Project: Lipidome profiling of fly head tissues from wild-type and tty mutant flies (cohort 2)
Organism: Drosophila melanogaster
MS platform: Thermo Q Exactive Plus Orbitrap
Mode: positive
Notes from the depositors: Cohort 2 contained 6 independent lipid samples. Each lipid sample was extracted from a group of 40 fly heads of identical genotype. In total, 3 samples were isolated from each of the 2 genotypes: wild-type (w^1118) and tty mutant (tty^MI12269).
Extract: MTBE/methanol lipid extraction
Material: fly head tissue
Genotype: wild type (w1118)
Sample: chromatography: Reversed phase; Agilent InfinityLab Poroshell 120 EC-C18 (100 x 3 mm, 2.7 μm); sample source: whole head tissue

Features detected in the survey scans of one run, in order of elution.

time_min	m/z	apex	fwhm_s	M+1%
6.21	365.220	1.2e5	13	-
6.28	713.447	1.1e5	16	85
6.30	647.408	1.5e5	15	-
6.31	691.434	1.4e5	17	70
6.32	669.421	1.4e5	14	-
6.32	625.395	1.3e5	17	67
6.44	353.229	1.3e5	14	-
6.45	348.274	1.3e5	11	-
6.47	481.146	1.8e5	12	-
6.48	305.159	3.1e5	12	16
6.48	327.141	2.3e5	11	-
6.48	322.185	1.6e5	14	-
6.49	367.235	3.4e5	13	-
6.52	476.191	2.4e5	15	26
6.52	459.164	1.7e5	13	-
6.55	450.351	8.5e5	13	-
6.55	474.227	2.0e5	11	-
6.56	400.247	5.5e5	10	-
6.56	481.247	2.4e5	11	-
6.57	378.265	8.3e5	13	-
6.57	393.037	1.3e5	11	-
6.58	492.398	3.0e5	15	-
6.58	317.016	2.7e5	52	-
6.58	790.469	1.9e5	12	-
6.58	1144.791	1.4e5	12	-
6.59	399.238	2.2e5	11	-
6.59	451.354	1.4e5	11	-
6.59	393.531	1.3e5	16	-
6.60	491.394	8.9e5	14	-
6.60	415.218	3.6e5	13	-
6.60	436.316	3.3e5	14	29
6.60	789.466	3.1e5	10	-
6.60	854.636	1.7e5	9	-
6.60	361.233	1.2e5	5	-
6.61	852.630	1.1e6	10	-
6.61	480.243	8.0e5	16	-
6.61	753.516	3.7e5	10	-
6.61	1143.788	2.1e5	7	-
6.62	393.535	1.2e5	12	-
6.63	462.298	1.2e5	10	-
6.64	434.312	1.8e5	18	-
6.66	853.634	5.0e5	12	-
6.66	435.332	3.0e5	12	-
6.66	407.301	1.9e5	15	-
6.67	730.457	2.2e5	5	-
6.67	468.190	1.8e5	21	-
6.70	400.247	3.6e5	7	-
6.75	338.962	2.3e5	42	-
6.75	399.238	1.3e5	5	-
6.77	442.960	2.1e5	78	-
6.77	686.431	1.4e5	12	-
6.78	348.966	1.5e5	40	-
6.79	332.994	4.7e5	53	-
6.81	518.946	2.6e5	61	-
6.81	466.175	2.0e5	13	-
6.81	370.912	1.3e5	50	-
6.82	354.939	7.4e5	59	-
6.82	451.164	4.6e5	17	23
6.83	642.405	1.3e5	11	-
6.83	473.146	1.3e5	14	21
6.85	436.943	4.6e5	66	-
6.86	360.956	8.8e5	91	-
6.90	353.229	1.2e5	17	-
6.97	426.306	1.2e5	12	-
7.03	382.280	1.2e5	12	19
7.04	749.476	1.4e5	10	30
7.06	343.209	1.4e5	12	19
7.07	338.253	1.2e5	12	-
7.08	705.450	1.4e5	15	-
7.11	705.952	1.2e5	12	-
7.12	727.463	1.4e5	12	71
7.13	348.990	1.6e5	45	-
7.15	661.424	1.5e5	13	66
7.16	327.008	4.2e5	42	-
7.17	683.437	1.5e5	15	-
7.18	639.411	1.4e5	11	62
7.24	312.193	1.3e5	12	-
7.31	624.207	2.1e5	15	39
7.31	637.274	1.8e5	22	29
7.34	315.122	8.5e5	52	23
7.34	353.078	1.4e5	48	-
7.35	332.149	9.0e5	53	20
7.35	402.227	4.4e5	45	27
7.38	479.110	2.4e5	11	28
7.42	329.229	1.5e5	54	-
7.42	463.136	1.1e6	12	-
7.42	301.285	2.6e5	13	-
7.42	307.151	2.2e5	54	19
7.43	459.184	3.6e5	12	-
7.44	441.154	1.3e5	12	30
7.45	464.139	3.1e5	12	14
7.45	307.248	1.4e5	51	-
7.50	409.280	1.4e5	12	-
7.51	595.162	3.3e5	21	-
7.51	392.254	2.5e5	11	21
7.52	479.359	3.6e5	12	27
7.52	493.374	3.3e5	12	-
7.55	573.180	7.5e5	23	30
7.55	663.290	4.7e5	26	-
7.55	465.180	1.2e5	12	23
7.55	575.196	3.3e5	22	32
7.55	685.272	1.3e5	20	32
7.56	487.162	2.1e5	12	24
7.57	664.293	1.4e5	26	-
7.58	482.206	1.7e5	11	24
7.58	758.489	1.2e5	12	43
7.59	552.285	1.5e5	12	-
7.60	354.285	2.1e5	43	-
7.61	439.044	4.7e5	12	19
7.61	311.219	1.5e5	13	-
7.62	455.018	1.2e5	12	-
7.62	417.062	2.8e5	11	20
7.62	310.235	1.5e5	12	18
7.67	425.148	3.3e5	12	22
7.67	365.277	2.7e5	19	24
7.67	559.367	1.6e5	13	58
7.67	874.059	1.1e5	10	-
7.68	404.219	2.4e5	11	27
7.68	474.298	8.4e5	12	27
7.68	488.313	5.4e5	12	26
7.68	829.531	3.3e5	12	80
7.68	851.544	2.1e5	15	83
7.68	343.295	1.8e5	18	23
7.68	432.251	1.8e5	10	25
7.68	792.996	1.4e5	15	55
7.68	588.383	1.4e5	10	-
7.69	573.707	1.5e5	12	101
7.69	873.557	1.3e5	12	-
7.71	410.178	3.0e5	12	-
7.71	431.219	2.6e5	19	-
7.71	559.032	2.2e5	10	-
7.72	807.518	4.6e5	15	83
7.72	484.254	4.4e5	17	-
7.73	786.508	2.6e5	14	-
7.73	748.468	2.3e5	16	76
7.73	544.357	2.1e5	11	85
7.73	792.494	1.5e5	13	-
7.73	766.471	1.4e5	12	21
7.73	787.983	1.4e5	17	-
7.74	489.209	1.4e5	19	-
7.74	409.237	1.8e5	21	32
7.75	529.681	2.2e5	16	92
7.75	770.481	1.8e5	14	86
7.76	741.478	1.1e6	13	75
7.76	763.491	8.4e5	14	77
7.76	785.505	6.6e5	15	79
7.76	726.455	2.5e5	16	81
7.76	808.521	1.9e5	13	-
7.76	765.969	1.9e5	10	37
7.76	515.006	1.8e5	15	99
7.76	302.269	1.6e5	24	-
7.76	485.257	1.2e5	17	38
7.77	304.284	3.9e5	17	-
7.77	462.259	2.9e5	11	-
7.77	743.956	1.9e5	14	83
7.77	382.316	1.8e5	37	-
7.77	500.330	1.3e5	15	99
7.77	409.350	1.3e5	10	-
7.77	799.502	1.3e5	11	76
7.78	721.943	2.3e5	12	80
7.78	343.224	1.6e5	12	38
7.78	370.295	1.2e5	15	-
7.79	321.242	6.6e5	12	-
7.80	440.277	7.4e5	12	23
7.80	704.442	2.8e5	16	-
7.80	682.930	2.3e5	15	-
7.80	698.957	1.3e5	12	-
7.81	408.347	4.0e5	13	-
7.81	422.362	3.0e5	12	36
7.81	699.930	2.3e5	15	-
7.81	777.489	1.2e5	11	104
7.82	676.442	4.1e5	12	-
7.82	682.429	3.3e5	16	-
7.82	677.917	2.5e5	13	-
7.82	704.944	2.2e5	14	-
7.82	702.408	1.4e5	7	66
7.82	322.245	1.4e5	13	-
7.83	755.476	1.9e5	11	78
7.83	302.305	1.4e5	15	-
7.84	660.416	3.2e5	15	71
7.84	698.179	2.5e5	15	55
7.84	676.944	1.3e5	11	-
7.85	733.463	1.9e5	12	74
7.85	678.419	1.8e5	14	52
7.85	594.878	1.4e5	14	51
7.86	398.230	6.6e5	11	-
7.86	638.403	3.5e5	13	54
7.86	616.390	2.6e5	15	60
7.86	655.904	2.3e5	15	66
7.86	700.432	2.1e5	12	43
7.86	498.363	1.2e5	10	-
7.87	711.450	2.3e5	9	69
7.87	310.201	1.6e5	26	29
7.87	594.377	2.1e5	16	34
7.87	315.156	1.4e5	26	-
7.88	653.928	7.9e5	15	-
7.88	610.403	1.9e5	16	-
7.88	399.233	1.3e5	11	-
7.89	631.413	9.8e5	14	65
7.89	311.126	3.9e5	20	14
